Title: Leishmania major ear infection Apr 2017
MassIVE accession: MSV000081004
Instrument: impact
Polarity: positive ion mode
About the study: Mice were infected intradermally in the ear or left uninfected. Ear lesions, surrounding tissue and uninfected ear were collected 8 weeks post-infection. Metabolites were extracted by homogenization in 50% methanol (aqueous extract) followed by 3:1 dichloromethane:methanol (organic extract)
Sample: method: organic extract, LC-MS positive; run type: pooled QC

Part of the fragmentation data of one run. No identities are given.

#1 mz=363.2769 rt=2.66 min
75.033 112
119.005 125
121.019 212
137.016 370
139.031 84
146.996 75
150.984 87
153.008 538
155.026 659
157.004 196
167.090 80
171.020 999
249.141 73
251.160 114
252.160 110
293.118 87
337.150 80
363.274 135

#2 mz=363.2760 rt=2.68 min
75.034 282
99.932 141
121.017 306
132.971 169
137.013 467
138.017 189
138.990 286
139.035 318
153.009 882
155.020 210
157.001 242
171.019 999
173.020 173
177.088 145
251.158 153
315.383 145
323.391 282
343.381 141

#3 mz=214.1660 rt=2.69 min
75.034 159
77.013 123
79.028 999
80.029 82
80.992 72
81.075 78
84.967 580
93.042 214
95.021 174
111.030 80
117.080 171
124.093 85
124.980 66
125.994 70
161.030 64
168.989 78
191.151 197
193.926 78

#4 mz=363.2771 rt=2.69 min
80.071 60
115.960 69
121.021 154
125.007 60
137.015 315
139.031 83
149.089 80
153.008 364
154.004 87
155.025 411
156.025 134
171.018 999
172.017 109
173.002 71
246.136 103
283.127 67
284.092 74
363.275 230

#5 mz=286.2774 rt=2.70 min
79.062 446
81.077 627
82.075 119
83.091 293
91.061 119
93.079 114
95.092 464
107.091 88
184.196 108
190.978 99
238.256 418
240.274 595
250.260 237
252.273 116
268.266 999
269.270 253
270.283 617
271.290 123

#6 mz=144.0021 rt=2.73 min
74.983 338
84.967 504
87.010 139
89.048 69
95.016 999
95.037 134
97.016 92
99.011 130
104.016 65
115.971 111
116.975 194
116.995 102
121.970 278
122.027 74
123.047 130
130.028 116
132.964 162
141.011 162

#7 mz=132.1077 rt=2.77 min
74.947 49
86.103 999
90.909 84
92.951 128
95.095 97
97.022 128
98.019 150
99.016 146
102.952 84
107.019 124
110.964 53
118.977 80
122.983 80
124.099 80

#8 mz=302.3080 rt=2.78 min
79.062 221
81.077 593
82.071 226
83.094 182
93.077 116
94.072 75
95.092 299
240.274 78
252.272 98
254.289 666
255.291 74
264.274 136
266.288 140
282.282 380
283.286 330
284.296 999
285.300 264
302.309 360

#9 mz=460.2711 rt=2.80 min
81.042 43
83.053 36
85.037 32
86.102 32
99.047 40
107.092 466
108.092 41
117.077 57
119.066 54
119.092 999
120.095 121
129.059 36
135.087 303
136.090 54
136.937 36
145.108 47
147.073 41

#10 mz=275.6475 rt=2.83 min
86.101 533
102.100 327
104.113 528
125.007 346
136.932 413
137.029 163
149.015 293
154.945 197
172.954 192
176.947 168
184.073 355
190.968 999
199.925 192
216.984 183
234.954 202
240.094 202
259.017 413
261.078 163

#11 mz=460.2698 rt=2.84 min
83.060 110
91.062 169
105.072 52
107.091 424
108.094 45
109.072 74
117.076 38
119.068 117
119.091 999
120.093 167
135.086 211
136.089 40
136.940 34
145.110 45
154.946 44
184.075 45
186.969 41
241.046 36

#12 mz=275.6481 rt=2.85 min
86.104 999
91.062 175
96.022 207
102.095 221
104.112 608
107.091 276
125.007 474
131.009 198
136.938 258
149.015 198
154.949 502
172.959 304
198.935 212
212.944 203
213.923 198
228.986 198
234.954 414
252.929 230

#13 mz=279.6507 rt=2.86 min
86.104 578
98.992 449
104.115 498
112.997 162
125.005 999
128.993 175
136.937 494
147.000 151
154.947 417
165.014 115
166.069 122
172.957 433
184.078 677
190.968 567
198.974 246
216.982 372
228.983 115
240.102 166

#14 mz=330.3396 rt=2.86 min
86.104 65
88.083 105
104.112 46
105.117 82
106.093 72
109.108 47
116.890 55
124.091 49
136.920 53
150.103 49
163.153 46
165.027 46
190.968 65
223.045 52
248.098 53
274.921 47
312.330 135
330.341 999

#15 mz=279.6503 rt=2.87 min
81.077 212
86.103 802
98.990 180
104.114 525
118.927 341
125.006 713
128.990 200
136.936 513
147.000 123
154.947 659
166.069 145
172.958 632
180.961 171
184.077 999
190.967 630
198.973 203
216.983 385
240.106 130

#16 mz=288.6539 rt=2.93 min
79.062 361
81.077 166
86.104 963
91.061 219
98.992 190
104.114 933
112.996 258
118.923 228
125.006 840
131.006 217
136.937 589
154.947 718
162.951 208
172.956 538
184.078 999
190.969 767
198.973 210
240.103 406

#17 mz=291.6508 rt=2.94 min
86.104 955
91.062 260
98.989 281
104.115 999
105.052 213
112.997 217
118.924 252
125.005 602
131.009 183
136.936 615
154.949 299
162.951 177
172.958 460
180.964 224
184.079 886
190.968 681
198.971 478
216.982 336

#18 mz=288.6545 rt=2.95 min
79.061 182
86.103 762
104.114 833
112.998 186
118.926 148
125.007 762
136.936 534
139.035 198
149.017 137
154.947 456
172.958 761
180.965 144
184.077 822
190.967 999
198.973 314
216.983 519
228.980 243
240.104 143

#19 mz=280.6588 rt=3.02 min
86.104 303
102.933 82
104.113 392
118.926 222
125.005 212
136.937 865
154.947 645
162.951 75
172.957 745
180.962 175
184.078 410
190.967 999
198.973 132
210.972 113
216.984 218
228.982 204
240.101 70
246.990 66

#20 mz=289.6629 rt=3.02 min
81.077 174
86.104 999
98.990 201
102.098 468
104.113 881
112.998 174
125.006 348
131.008 470
136.937 500
140.987 181
149.015 176
154.947 708
172.955 482
180.963 245
184.078 877
188.928 189
190.967 610
198.974 279

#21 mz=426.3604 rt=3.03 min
79.061 39
81.077 38
83.092 51
84.088 43
85.036 999
86.099 42
136.936 38
144.107 87
162.121 31
163.023 39
290.873 31
297.220 51
318.063 39
321.398 34
426.359 228

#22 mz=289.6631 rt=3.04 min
86.104 811
102.097 294
104.113 540
112.997 302
118.926 169
125.005 579
131.007 154
136.933 142
153.998 176
154.946 212
172.956 437
180.961 150
181.035 145
184.078 999
188.930 183
190.967 743
203.111 142
216.981 519

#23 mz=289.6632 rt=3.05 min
86.104 557
91.062 257
95.092 333
98.992 257
104.113 841
112.998 320
125.006 999
131.005 264
135.000 221
136.938 716
149.021 231
154.945 396
172.957 735
184.077 613
190.966 699
198.970 277
216.947 257
240.100 323

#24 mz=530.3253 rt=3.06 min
79.063 237
81.078 795
83.093 156
86.105 445
91.061 278
93.077 348
98.991 193
104.113 999
105.076 177
125.005 377
134.121 134
180.961 138
184.076 440
192.963 112
216.982 173
389.311 335
390.302 118
473.263 138

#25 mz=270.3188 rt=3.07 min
85.110 133
85.953 35
86.104 62
103.968 39
104.117 70
118.912 65
136.937 133
154.945 235
157.003 55
172.955 157
174.989 57
180.951 34
190.970 169
197.914 34
201.006 46
215.943 41
222.947 60
270.319 999

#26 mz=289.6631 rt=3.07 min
79.066 215
86.105 917
104.115 599
112.998 263
125.005 650
131.009 289
136.938 861
148.041 237
154.947 999
167.031 323
172.957 500
180.963 314
184.079 956
190.965 556
198.974 422
199.946 207
208.983 237
231.939 254

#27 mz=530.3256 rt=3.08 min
79.062 318
81.076 355
86.105 717
91.061 201
93.076 278
95.091 417
98.068 413
104.114 776
107.093 198
119.093 355
125.006 370
154.946 395
172.958 252
184.075 435
190.967 355
216.980 300
217.984 227
389.305 999

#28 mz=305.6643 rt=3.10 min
86.104 597
91.062 333
98.994 268
104.114 699
112.999 236
118.927 486
125.006 999
131.005 541
136.934 319
154.947 578
166.069 356
172.958 513
184.077 550
190.967 421
192.914 236
198.974 324
216.983 527
253.094 222

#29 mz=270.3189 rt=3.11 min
79.062 71
81.074 43
86.107 59
93.082 49
102.935 64
104.113 100
105.988 41
110.984 48
118.923 96
125.005 47
136.937 330
154.946 372
156.984 88
172.955 525
190.965 226
193.972 75
198.963 45
270.319 999

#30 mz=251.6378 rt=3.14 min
84.968 130
91.065 138
118.927 238
136.938 786
139.993 125
151.037 142
154.948 903
172.958 581
190.966 999
192.970 121
195.956 130
201.944 293
207.961 142
222.179 125
228.955 125
230.937 146
234.950 163
239.936 134

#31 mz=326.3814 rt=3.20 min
85.108 27
86.095 25
98.107 15
104.115 44
118.928 45
148.044 27
172.954 34
175.019 16
184.076 20
184.211 39
186.228 417
187.231 48
190.962 26
193.919 16
216.983 35
230.883 16
272.910 16
326.380 999

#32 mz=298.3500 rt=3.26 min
83.093 137
84.965 195
86.104 228
92.954 120
102.979 249
112.994 191
118.926 228
136.936 647
154.946 999
171.013 149
172.955 278
190.967 361
195.955 116
204.936 182
210.922 158
248.942 166
279.226 124
298.350 568

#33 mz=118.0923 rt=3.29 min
75.951 57
76.941 414
78.938 53
78.991 156
92.956 68
94.018 118
94.949 376
103.966 80
118.093 999

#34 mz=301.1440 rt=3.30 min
81.065 224
86.102 616
102.929 257
104.113 224
106.082 271
112.999 182
118.931 210
125.005 177
136.938 621
154.949 350
156.921 201
172.956 775
184.080 299
190.968 999
192.963 182
216.982 318
230.898 313
301.139 299

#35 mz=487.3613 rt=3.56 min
133.994 71
154.945 96
158.995 76
161.088 79
210.921 93
213.045 113
215.065 96
218.023 81
237.985 76
246.937 79
264.890 96
282.908 116
290.899 74
315.292 74
329.815 84
387.834 96
446.869 89
487.363 999

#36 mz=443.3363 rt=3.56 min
75.053 87
88.047 75
105.047 139
133.003 78
135.087 84
150.135 81
154.946 196
172.958 202
190.968 228
193.018 124
198.969 147
281.290 75
291.089 101
314.025 75
359.225 101
406.921 98
441.358 78
443.333 999

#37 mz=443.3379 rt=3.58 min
97.072 101
104.119 92
118.977 81
154.948 253
170.920 78
190.969 308
195.117 81
198.973 135
213.981 83
228.919 89
242.991 86
262.277 107
264.005 101
308.910 147
378.789 138
380.256 138
389.031 86
443.333 999

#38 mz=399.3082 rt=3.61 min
85.036 154
86.104 145
104.109 263
154.952 213
162.949 145
173.047 154
174.992 227
175.922 154
189.048 173
190.964 322
213.917 145
216.987 200
248.949 154
268.270 168
288.921 141
316.882 182
316.986 141
399.310 999

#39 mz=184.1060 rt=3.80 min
75.954 115
81.076 227
91.062 319
94.082 184
95.049 122
97.976 440
105.050 108
110.975 115
116.038 115
116.979 999
117.985 332
118.973 181
127.983 155
141.029 200
142.989 191
155.040 135
179.038 118
179.946 135

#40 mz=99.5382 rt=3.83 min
74.946 306
84.950 124
87.013 299
88.012 642
89.009 365
92.955 408
94.951 343
97.016 999
98.009 394

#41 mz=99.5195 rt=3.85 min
74.945 154
76.942 67
84.004 70
88.013 287
88.029 210
88.066 137
89.012 117
92.937 80
92.955 70
97.017 999
97.046 107
97.075 110
97.953 90
98.014 274

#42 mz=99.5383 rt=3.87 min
77.026 107
88.006 134
88.032 146
89.009 122
92.961 83
92.991 158
93.962 107
96.111 134
97.018 999
98.016 170

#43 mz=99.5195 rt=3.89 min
74.946 100
79.007 128
79.025 260
82.075 112
88.033 112
92.954 132
94.946 104
97.017 999

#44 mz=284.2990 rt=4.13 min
92.954 201
94.949 94
103.021 90
115.947 94
116.979 225
118.926 168
133.099 98
136.938 184
156.945 90
176.950 111
190.967 94
199.007 115
213.929 115
214.954 106
233.892 197
263.897 90
281.909 115
284.298 999

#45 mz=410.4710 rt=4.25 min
86.101 73
111.125 54
118.926 42
151.045 65
181.026 42
184.077 79
190.970 140
218.991 40
220.079 40
227.037 40
253.053 42
284.960 66
321.211 58
339.240 49
340.222 44
357.237 62
362.943 40
410.476 999

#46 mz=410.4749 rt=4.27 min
86.106 154
98.992 71
110.986 73
131.005 62
136.937 118
172.954 81
176.991 62
181.061 77
189.011 73
216.978 64
261.157 86
267.132 66
293.183 68
339.222 152
340.226 66
340.828 71
359.256 71
410.472 999

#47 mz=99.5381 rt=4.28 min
80.004 148
84.951 57
86.008 122
86.026 148
88.012 606
89.008 279
92.958 79
97.003 270
97.017 999
98.014 148

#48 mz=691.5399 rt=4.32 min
86.104 257
104.114 94
125.005 304
184.078 999
185.079 72

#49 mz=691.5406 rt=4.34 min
86.105 229
104.111 41
125.005 138
184.078 999
185.081 38
691.541 46

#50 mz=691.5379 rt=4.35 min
86.105 202
104.114 38
125.004 174
184.078 999
185.080 46

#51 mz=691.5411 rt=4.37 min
86.104 281
98.990 34
125.006 187
184.079 999
185.080 50
691.541 45

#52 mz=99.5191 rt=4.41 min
74.945 132
79.025 79
88.012 648
89.090 106
90.009 72
92.956 162
97.016 999
98.013 207

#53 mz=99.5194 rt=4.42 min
74.943 194
79.026 581
88.011 999
88.032 403
89.007 239
94.943 186
95.014 320
97.016 701
98.016 194

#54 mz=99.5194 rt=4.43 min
75.953 41
79.009 97
88.013 158
88.029 36
89.008 69
96.012 53
97.017 999
98.016 150

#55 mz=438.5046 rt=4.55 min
79.063 73
81.080 51
85.110 54
91.065 86
104.115 44
110.982 47
136.937 110
142.989 40
154.947 111
172.957 51
189.040 55
190.968 198
193.853 42
246.984 39
266.287 56
395.747 38
435.125 37
438.505 999

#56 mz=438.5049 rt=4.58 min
84.968 32
88.047 35
93.078 35
118.929 34
136.938 116
154.950 141
163.023 35
169.047 36
172.957 127
183.055 36
190.968 104
210.133 37
214.970 46
284.333 33
323.860 32
372.258 32
389.330 36
438.503 999

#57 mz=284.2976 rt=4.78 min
83.094 77
84.086 119
91.060 140
92.957 143
98.102 169
110.963 71
115.967 69
135.005 79
136.933 63
154.164 85
190.964 69
228.893 92
233.905 106
246.917 71
266.285 172
267.285 69
271.196 77
284.298 999

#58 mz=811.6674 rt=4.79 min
86.103 191
104.114 40
125.006 189
146.987 35
184.078 999
185.082 74

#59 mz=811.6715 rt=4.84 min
86.104 162
104.114 40
125.006 168
184.078 999
185.082 56

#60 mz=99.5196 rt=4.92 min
74.945 278
80.006 124
88.014 137
88.095 77
89.002 107
90.943 158
92.945 60
94.952 128
97.017 999

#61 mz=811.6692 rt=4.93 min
86.104 245
125.007 184
184.079 999
185.079 49

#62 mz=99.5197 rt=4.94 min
74.942 60
88.013 267
88.030 169
89.076 39
94.949 88
97.017 999
98.014 116

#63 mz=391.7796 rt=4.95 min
82.072 216
86.105 464
104.113 386
118.926 415
136.937 415
154.948 410
172.955 485
180.959 999
184.073 274
190.965 410
192.957 191
198.973 800
216.984 788
258.047 361
264.274 568
371.271 307
372.273 270
380.800 216

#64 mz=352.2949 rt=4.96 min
79.065 255
81.065 85
83.074 142
86.104 808
94.070 92
95.095 92
96.088 227
98.989 312
107.089 113
125.006 999
126.009 142
143.017 128
154.947 195
184.039 128
184.076 761
264.277 535
265.281 287
274.961 99

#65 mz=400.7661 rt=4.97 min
86.106 393
102.099 145
108.969 130
115.983 141
116.993 168
125.004 408
141.983 149
162.953 172
169.009 172
172.963 145
175.029 133
180.960 244
184.077 999
185.079 168
208.951 133
216.982 202
264.274 160
293.154 225

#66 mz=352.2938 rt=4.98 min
80.055 110
82.071 86
83.073 68
86.103 223
87.107 128
91.062 65
95.056 101
96.088 137
104.113 65
112.990 77
125.008 479
147.129 62
184.079 999
185.085 80
264.232 86
264.272 624
265.277 140
350.300 74

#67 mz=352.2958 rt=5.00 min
81.066 57
82.073 146
83.075 70
86.103 210
94.062 67
97.109 102
98.990 70
105.113 83
123.084 108
125.004 512
184.076 999
185.075 76
188.979 83
212.953 80
264.270 690
265.285 80
318.161 80
343.124 60

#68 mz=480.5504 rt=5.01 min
79.061 63
102.930 54
120.085 58
154.947 105
156.907 54
158.042 56
172.941 56
184.872 54
215.096 54
216.997 60
256.301 67
265.010 83
274.895 76
341.291 65
347.975 60
401.110 63
408.224 78
480.551 999

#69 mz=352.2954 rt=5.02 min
80.058 145
81.064 266
82.073 434
86.104 537
94.073 149
98.990 565
99.067 145
105.049 121
107.098 117
108.089 159
125.007 373
126.009 243
158.880 121
169.054 117
184.079 999
264.273 541
265.278 275
308.225 145

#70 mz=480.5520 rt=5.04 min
110.069 99
136.937 48
146.012 67
146.975 44
154.952 48
184.083 40
190.962 94
215.027 46
219.014 46
270.170 50
274.014 65
284.998 50
285.065 42
333.919 46
375.095 40
411.339 71
452.327 44
480.552 999

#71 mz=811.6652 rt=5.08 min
86.104 263
125.006 177
184.078 999
185.081 68

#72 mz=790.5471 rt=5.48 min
79.062 34
81.078 55
86.104 283
91.062 32
105.077 34
125.006 177
184.042 32
184.078 999
185.078 41
605.556 52
649.519 62
650.527 31

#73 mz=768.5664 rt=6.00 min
86.104 179
91.062 34
95.093 40
125.006 165
184.077 999
185.082 43
627.538 62

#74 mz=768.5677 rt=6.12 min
81.078 40
86.104 259
95.093 47
104.113 30
105.077 35
120.972 49
125.006 181
184.078 999
185.080 47
341.305 33
627.539 50
628.534 34
